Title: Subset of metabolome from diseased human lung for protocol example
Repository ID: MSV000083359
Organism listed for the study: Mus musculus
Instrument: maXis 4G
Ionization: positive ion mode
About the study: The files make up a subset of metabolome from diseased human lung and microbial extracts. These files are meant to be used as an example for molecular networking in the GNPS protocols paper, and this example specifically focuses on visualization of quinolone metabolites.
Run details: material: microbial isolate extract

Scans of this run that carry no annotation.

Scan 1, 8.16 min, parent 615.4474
(300.231 100) / (301.234 24) / (302.238 4) / (313.232 3) / (316.227 66) / (317.228 19)

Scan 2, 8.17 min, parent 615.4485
(298.214 5) / (300.231 100) / (301.233 27) / (302.236 2) / (312.227 3) / (314.220 2) / (316.226 54) / (317.230 14) / (318.233 3) / (320.200 4) / (322.212 2)

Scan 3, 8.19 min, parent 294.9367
(158.961 72) / (159.067 48) / (160.068 18) / (168.077 20) / (172.073 68) / (173.081 25) / (184.073 100) / (185.082 91) / (198.088 29)

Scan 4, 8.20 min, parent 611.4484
(200.953 5) / (298.218 3) / (299.214 4) / (300.230 100) / (301.232 9) / (312.230 15) / (316.225 25) / (322.211 5)

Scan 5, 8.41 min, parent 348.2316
(346.214 9) / (348.232 100)

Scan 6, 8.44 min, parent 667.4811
(200.956 3) / (324.232 3) / (326.248 100) / (327.251 19) / (342.243 77) / (343.246 19) / (344.255 4)

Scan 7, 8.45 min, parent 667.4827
(262.931 4) / (324.227 7) / (326.248 100) / (327.251 26) / (342.243 62) / (343.244 24) / (344.252 6) / (348.233 4)

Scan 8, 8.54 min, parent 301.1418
(159.068 8) / (172.078 9) / (173.080 8) / (245.079 5) / (299.220 13) / (301.141 100)

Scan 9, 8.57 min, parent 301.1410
(159.066 9) / (160.068 5) / (172.078 7) / (299.224 5) / (301.141 100)

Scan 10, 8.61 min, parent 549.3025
(104.992 17) / (149.019 5) / (215.102 7) / (233.112 27) / (234.116 7) / (260.165 6) / (275.119 6) / (288.203 9) / (289.205 3) / (379.171 100) / (380.173 13) / (381.184 3) / (549.300 65)

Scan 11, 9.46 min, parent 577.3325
(104.993 11) / (149.018 4) / (215.099 9) / (233.112 26) / (234.116 6) / (261.144 14) / (288.192 4) / (379.170 79) / (380.175 17) / (381.175 5) / (407.201 29) / (408.204 7) / (577.332 100)

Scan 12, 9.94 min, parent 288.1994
(146.060 6) / (175.065 36) / (176.070 7) / (186.055 4) / (288.199 100)

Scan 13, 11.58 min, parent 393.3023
(121.027 5) / (149.025 100) / (150.027 14) / (167.034 26) / (168.042 6) / (393.302 24)
